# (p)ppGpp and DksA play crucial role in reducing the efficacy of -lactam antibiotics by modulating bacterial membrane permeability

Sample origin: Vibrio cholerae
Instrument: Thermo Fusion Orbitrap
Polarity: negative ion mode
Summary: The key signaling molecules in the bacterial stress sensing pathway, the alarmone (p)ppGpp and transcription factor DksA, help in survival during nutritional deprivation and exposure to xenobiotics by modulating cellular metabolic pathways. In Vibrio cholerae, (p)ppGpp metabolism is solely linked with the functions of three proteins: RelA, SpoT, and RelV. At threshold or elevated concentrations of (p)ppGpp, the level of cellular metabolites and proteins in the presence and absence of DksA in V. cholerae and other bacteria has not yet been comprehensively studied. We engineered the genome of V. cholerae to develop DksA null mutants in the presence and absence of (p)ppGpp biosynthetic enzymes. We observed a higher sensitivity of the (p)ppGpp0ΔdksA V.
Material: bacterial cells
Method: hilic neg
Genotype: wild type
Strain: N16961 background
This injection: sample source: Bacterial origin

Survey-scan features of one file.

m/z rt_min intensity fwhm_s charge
223.0015 5.79 1.9e4 7 -
199.8050 5.79 1.8e4 14 -
192.9586 5.79 1.7e4 44 -
99.0085 5.79 1.1e4 32 -
346.1622 5.79 1.1e4 21 -
360.8226 5.79 8.1e3 14 -
176.8432 5.79 7.8e3 18 -
238.9941 5.79 7.0e3 32 -
296.9188 5.79 6.8e3 18 -
264.8429 5.79 6.6e3 11 -
362.8201 5.79 5.9e3 7 -
194.9556 5.79 5.7e3 41 -
222.9681 5.79 5.3e3 12 -
370.8514 5.79 5.1e3 12 -
116.9723 5.81 3.6e4 32 -
134.9432 5.81 2.7e4 43 -
135.9208 5.81 2.4e4 12 -
261.0553 5.81 2.1e4 7 -
153.8685 5.81 1.3e4 18 -
204.0336 5.81 1.1e4 7 -
310.9943 5.81 1.0e4 16 -
388.6636 5.81 9.9e3 5 -
238.8011 5.81 9.1e3 12 -
314.9803 5.81 8.3e3 30 -
344.7913 5.81 8.2e3 11 -
240.7983 5.81 7.9e3 18 -
173.0819 5.81 7.5e3 11 -
316.7283 5.81 7.2e3 12 -
168.9141 5.81 6.8e3 55 -
336.7782 5.81 6.8e3 14 -
143.9155 5.81 6.8e3 11 -
338.7755 5.81 6.7e3 14 -
322.7441 5.81 6.5e3 12 -
294.9033 5.81 6.3e3 9 -
420.7214 5.81 5.6e3 16 -
96.9219 5.81 5.4e3 12 -
162.9398 5.81 5.3e3 12 -
784.1505 5.84 5.0e4 9 1
352.9971 5.84 3.2e4 7 -
354.9941 5.84 1.9e4 18 -
145.0505 5.84 1.7e4 21 -
132.0665 5.84 1.6e4 11 -
590.0798 5.84 1.5e4 9 -
270.8588 5.84 1.3e4 7 -
169.8771 5.84 1.1e4 41 -
118.9694 5.84 1.0e4 16 -
134.9255 5.84 8.2e3 11 -
227.0329 5.84 7.6e3 11 -
178.8429 5.84 6.6e3 12 -
312.7339 5.84 6.3e3 12 -
155.0461 5.84 5.9e3 32 -
159.9652 5.84 5.5e3 11 -
151.0399 5.84 5.4e3 41 -
131.0349 5.87 2.4e4 11 -
117.0556 5.87 8.9e3 69 -
255.1100 5.87 8.4e3 25 -
145.0617 5.87 7.7e3 9 -
159.1025 5.87 6.7e3 35 -
112.9991 5.87 5.4e3 25 -
259.9318 5.90 4.6e4 5 -
241.9605 5.90 3.2e4 7 -
204.0045 5.90 2.7e4 7 -
188.0564 5.90 1.7e4 9 -
203.0561 5.90 1.5e4 9 -
404.0574 5.90 1.4e4 12 -
170.0455 5.90 9.7e3 12 -
135.8947 5.90 8.2e3 19 -
808.1189 5.90 5.8e3 7 -
500.0903 5.93 4.1e4 7 -
591.9765 5.93 4.0e4 5 -
701.0743 5.93 4.0e4 11 -
205.0830 5.93 3.8e4 7 -
146.5164 5.93 3.7e4 9 -
145.5773 5.93 3.6e4 9 -
576.0023 5.93 3.1e4 5 -
228.0490 5.93 2.8e4 9 -
218.0671 5.93 2.6e4 12 -
130.0509 5.93 2.2e4 12 -
175.0360 5.93 1.4e4 14 -
332.1466 5.93 1.3e4 16 -
217.0354 5.93 8.9e3 9 -
288.0727 5.96 4.0e4 9 -
183.9707 5.96 3.8e4 7 -
781.0304 5.96 3.7e4 9 -
132.9955 5.96 3.3e4 11 -
420.0898 5.96 3.3e4 9 -
829.0400 5.96 3.3e4 7 -
259.1301 5.96 3.2e4 7 -
245.9712 5.96 2.9e4 7 -
257.0781 5.96 2.9e4 5 -
134.8646 5.96 2.4e4 19 -
129.0322 5.96 2.3e4 5 -
244.0140 5.96 2.1e4 16 -
261.9868 5.96 2.1e4 14 -
230.0074 5.96 2.1e4 9 -
114.0195 5.96 2.0e4 11 -
349.0189 5.96 1.7e4 11 -
136.8630 5.96 1.6e4 7 -
134.8659 5.96 1.5e4 19 -
186.0408 5.96 1.2e4 18 -
